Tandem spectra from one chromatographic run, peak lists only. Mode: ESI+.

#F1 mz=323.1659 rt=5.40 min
peaks = [(91.0568,50),(105.0717,52),(115.9471,46),(129.0706,49),(131.0861,59),(133.0599,49),(143.9748,47),(148.0847,45),(163.9792,45),(172.9493,66),(193.0825,49),(229.1238,46),(251.1747,47),(261.1759,47),(264.9589,48),(265.1468,50),(266.2061,80),(321.2071,100)]

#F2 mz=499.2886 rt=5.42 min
peaks = [(161.0616,11),(169.1182,12),(256.1605,12),(265.1403,13),(286.9488,12),(304.2185,11),(309.1955,15),(333.2455,12),(353.2306,11),(362.3022,12),(371.9492,13),(379.6649,11),(390.7339,13),(409.9531,11),(437.1927,11),(453.8069,12),(495.8391,17),(499.2891,100)]

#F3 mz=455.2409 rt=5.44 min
peaks = [(99.0370,17),(123.1178,15),(168.9552,15),(223.1357,18),(233.0688,17),(267.1175,15),(315.2650,20),(327.1955,15),(344.1302,16),(361.1176,19),(366.1535,15),(395.1523,19),(418.4749,14),(452.2568,18),(452.3245,18),(453.2500,15),(453.3035,18),(455.2393,100)]

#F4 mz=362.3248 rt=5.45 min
peaks = [(94.0936,83),(132.0998,76),(135.1247,77),(175.0704,48),(246.9881,48),(247.9993,76),(249.0158,58),(300.1641,61),(307.2634,42),(309.1361,70),(316.1419,76),(322.1430,50),(325.1648,65),(344.3182,52),(345.2267,61),(347.2160,61),(360.3132,98),(362.3212,100)]

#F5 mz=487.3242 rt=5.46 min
peaks = [(156.9488,42),(171.1118,38),(222.1440,40),(291.1070,38),(295.2369,39),(310.0116,36),(325.2079,38),(357.2367,36),(397.1506,38),(413.2318,36),(429.7083,47),(450.2489,38),(456.3035,39),(476.2461,38),(484.9629,45),(485.2579,38),(485.2917,35),(487.3216,100)]

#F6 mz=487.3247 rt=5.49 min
peaks = [(123.0782,15),(136.9260,20),(153.1256,16),(172.0921,16),(177.0564,14),(190.1188,15),(199.1302,16),(228.9705,16),(327.0844,16),(353.1414,24),(364.2106,19),(368.2972,16),(397.1544,20),(398.1770,14),(442.2115,14),(445.1668,14),(467.3135,19),(487.3290,100)]

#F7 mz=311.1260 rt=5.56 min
peaks = [(118.0545,15),(121.0661,19),(131.0041,16),(142.9392,29),(158.0627,16),(163.1444,12),(206.1611,18),(218.8696,18),(221.0360,14),(235.1668,15),(249.8487,12),(251.0707,12),(252.1156,12),(268.2545,18),(271.1790,15),(277.2227,17),(291.2020,11),(311.1231,100)]

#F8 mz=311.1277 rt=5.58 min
peaks = [(135.1156,8),(142.9396,20),(165.0668,13),(191.1766,14),(210.1956,12),(221.0451,11),(230.1132,15),(237.0324,7),(251.1340,15),(260.0646,4),(265.0758,16),(265.1795,10),(268.2570,13),(269.2035,16),(293.2091,15),(295.2268,14),(309.1387,11),(311.1250,100)]

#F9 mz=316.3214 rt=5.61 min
peaks = [(100.0756,3),(149.0557,3),(154.1888,3),(160.1287,3),(161.1301,3),(172.1156,4),(176.0991,4),(193.1049,3),(205.1909,4),(207.0281,4),(249.0130,4),(254.0122,3),(275.9620,4),(279.2328,3),(282.1855,5),(297.0316,3),(314.3085,3),(316.3212,100)]

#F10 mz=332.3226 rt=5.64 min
peaks = [(84.8667,34),(129.8360,25),(193.0025,27),(193.0688,36),(241.2732,29),(255.0598,27),(256.2754,32),(271.2021,44),(272.9978,32),(279.1115,45),(284.1243,28),(284.2887,27),(297.1653,32),(303.1992,33),(314.1531,47),(314.3033,29),(330.3002,100),(330.7946,28)]

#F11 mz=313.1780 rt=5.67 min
peaks = [(98.8747,44),(123.0824,33),(130.9973,100),(147.0983,33),(149.0567,37),(185.1003,39),(193.1600,34),(207.0307,36),(242.7404,41),(258.9839,37),(260.2216,45),(272.3141,36),(277.1067,41),(294.2289,35),(295.2352,34),(298.3086,43),(310.7617,46),(311.1279,68)]

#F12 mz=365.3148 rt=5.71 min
peaks = [(115.0765,35),(209.0456,44),(209.0974,43),(216.0288,26),(225.0750,33),(247.1819,40),(267.0946,27),(283.8824,11),(305.1981,29),(307.1447,14),(347.2343,34),(350.3377,52),(362.7037,22),(363.1169,28),(363.1586,68),(363.2028,10),(363.2546,31),(365.3189,100)]

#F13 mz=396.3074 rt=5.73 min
peaks = [(121.0991,16),(138.0928,16),(165.0413,14),(175.0443,13),(182.2202,16),(198.1484,17),(209.0488,18),(266.1234,16),(280.2398,13),(281.2408,12),(302.1398,18),(316.3333,17),(325.1472,17),(353.3133,14),(379.2876,13),(394.1833,12),(394.2215,17),(396.3087,100)]

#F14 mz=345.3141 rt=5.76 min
peaks = [(105.0697,16),(106.0880,21),(133.0576,18),(148.8437,23),(220.1139,28),(231.1375,17),(255.2310,88),(256.2323,37),(257.2479,19),(276.0315,19),(283.2761,16),(287.1006,18),(309.1956,16),(327.1920,17),(343.1252,30),(343.2246,21),(343.3281,42),(345.3185,100)]

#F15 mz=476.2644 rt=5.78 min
peaks = [(117.0145,17),(181.1201,15),(197.1125,20),(218.1373,16),(227.1338,19),(289.2186,20),(295.0930,16),(303.1676,14),(321.2113,16),(343.0675,18),(351.1390,16),(380.1342,16),(395.2905,16),(434.1872,29),(457.3664,17),(459.3988,17),(473.3576,17),(476.2688,100)]

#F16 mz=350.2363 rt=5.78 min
peaks = [(96.8939,23),(128.0619,20),(140.0371,100),(142.0423,24),(160.1335,38),(206.1267,20),(219.1728,27),(256.9030,21),(260.1059,20),(289.0257,24),(289.1881,23),(311.1265,19),(319.2277,21),(330.2297,18),(338.9186,19),(348.2734,19),(348.3514,20),(350.2354,33)]

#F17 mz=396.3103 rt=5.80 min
peaks = [(97.1017,15),(109.0665,17),(132.0998,13),(161.0794,19),(186.0384,18),(242.1363,15),(245.1401,16),(255.2282,15),(274.1399,13),(281.2433,15),(295.2745,16),(338.1060,13),(339.1607,13),(355.1709,14),(381.2528,14),(383.2683,14),(394.2105,27),(396.3090,100)]

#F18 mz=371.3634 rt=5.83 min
peaks = [(90.0928,17),(121.0968,21),(150.1161,18),(207.0707,20),(219.0727,20),(225.2752,23),(244.1657,20),(255.2309,19),(268.2614,20),(282.2799,100),(285.0809,23),(316.1878,22),(325.1216,21),(333.2783,18),(353.1970,18),(355.2870,18),(369.2395,21),(369.3600,20)]

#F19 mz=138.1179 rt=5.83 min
peaks = [(98.9974,26),(107.0721,33),(119.0361,40),(121.0376,38),(122.0447,28),(129.1090,45),(136.1112,100),(138.1160,37)]

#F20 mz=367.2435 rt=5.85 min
peaks = [(121.0639,60),(122.0667,81),(130.9973,60),(142.9332,53),(197.9549,63),(236.0434,53),(281.2465,49),(307.2738,43),(308.2898,55),(309.1290,63),(320.6588,44),(321.2078,51),(325.1575,48),(326.1559,88),(328.2077,63),(351.1392,51),(365.1330,51),(365.2029,100)]

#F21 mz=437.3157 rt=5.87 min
peaks = [(132.1043,50),(137.1261,37),(144.1396,40),(168.0742,38),(228.2059,40),(260.2440,46),(308.2968,36),(316.0392,44),(319.1993,43),(334.2493,39),(353.0024,35),(356.1765,39),(417.1852,33),(421.2844,44),(435.1914,40),(435.2309,74),(435.2642,75),(437.3122,100)]

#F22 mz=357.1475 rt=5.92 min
peaks = [(166.8665,9),(221.1869,9),(263.2481,11),(269.2487,23),(270.2491,8),(295.2197,9),(296.2881,30),(297.1919,12),(297.2049,10),(298.2089,10),(315.1617,12),(321.3129,10),(338.3481,11),(350.9566,11),(355.1554,33),(355.2383,8),(355.2753,24),(357.1450,100)]

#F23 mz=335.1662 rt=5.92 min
peaks = [(105.0656,45),(109.0288,41),(136.9235,39),(191.0389,34),(193.1213,32),(195.1010,39),(195.1260,47),(253.2117,100),(273.0009,26),(293.2091,46),(294.1606,19),(298.1058,40),(319.1354,37),(319.2314,28),(333.1149,35),(333.1969,70),(333.2420,50),(335.1626,26)]

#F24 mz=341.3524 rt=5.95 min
peaks = [(97.1056,8),(130.8925,16),(134.0511,12),(151.0441,13),(192.1351,9),(200.1477,10),(225.1497,12),(251.9575,12),(267.2052,9),(281.1661,12),(283.2859,9),(293.7306,9),(296.2988,30),(297.2944,17),(305.2920,11),(322.3072,9),(339.1312,11),(341.3531,100)]

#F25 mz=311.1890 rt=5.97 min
peaks = [(91.0548,58),(106.9341,69),(135.0482,44),(159.0097,68),(173.1271,61),(191.0992,52),(205.1534,69),(213.0702,71),(232.1337,47),(239.1138,63),(273.1848,100),(276.0937,81),(292.1942,50),(293.1952,48),(293.2838,44),(302.1877,50),(309.1194,60)]

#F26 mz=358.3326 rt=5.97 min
peaks = [(105.0675,17),(193.1238,18),(229.0212,20),(229.1658,20),(230.2093,20),(269.2428,37),(269.2748,22),(282.2918,19),(283.1786,20),(295.2570,20),(296.2920,35),(297.2673,17),(298.2980,19),(337.1256,17),(339.2483,18),(355.2642,18),(356.3110,18),(358.3285,100)]

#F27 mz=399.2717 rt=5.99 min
peaks = [(99.0786,12),(169.1933,11),(235.1667,12),(279.1245,15),(291.2155,14),(295.2640,20),(296.2950,100),(297.2964,36),(329.6731,13),(356.1540,12),(357.1423,22),(358.1383,13),(363.4128,13),(378.0883,14),(396.7916,15),(397.2874,28),(397.3122,13),(399.2721,82)]

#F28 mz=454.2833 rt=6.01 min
peaks = [(113.0637,16),(132.0998,17),(146.0985,17),(148.9480,18),(159.0801,16),(221.1335,15),(261.2209,17),(265.1662,16),(285.1651,17),(356.2291,17),(360.1726,16),(414.0976,15),(418.7393,18),(440.2961,16),(451.3682,18),(452.1483,16),(452.3059,40),(454.2832,100)]

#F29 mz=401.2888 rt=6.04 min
peaks = [(219.1286,12),(274.0540,11),(283.2638,25),(296.2968,52),(297.3019,28),(306.1201,12),(311.2951,13),(322.1786,12),(340.2653,12),(341.2233,12),(341.2932,12),(357.2176,15),(368.9041,13),(381.7306,13),(398.9232,15),(399.2766,12),(399.3522,31),(401.2853,100)]

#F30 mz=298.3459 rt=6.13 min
peaks = [(125.0975,12),(144.9938,13),(177.0010,12),(183.1237,14),(190.9783,13),(194.1847,20),(203.1773,14),(207.0736,16),(257.2495,29),(263.1963,13),(283.1520,14),(286.1049,2),(296.2943,14),(298.3431,100)]

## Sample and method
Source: Homo sapiens
Instrument: maXis
Method: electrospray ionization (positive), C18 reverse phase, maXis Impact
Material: skin swab
Clinical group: healthy
Extract: ethanol-water (1:1)
Dataset: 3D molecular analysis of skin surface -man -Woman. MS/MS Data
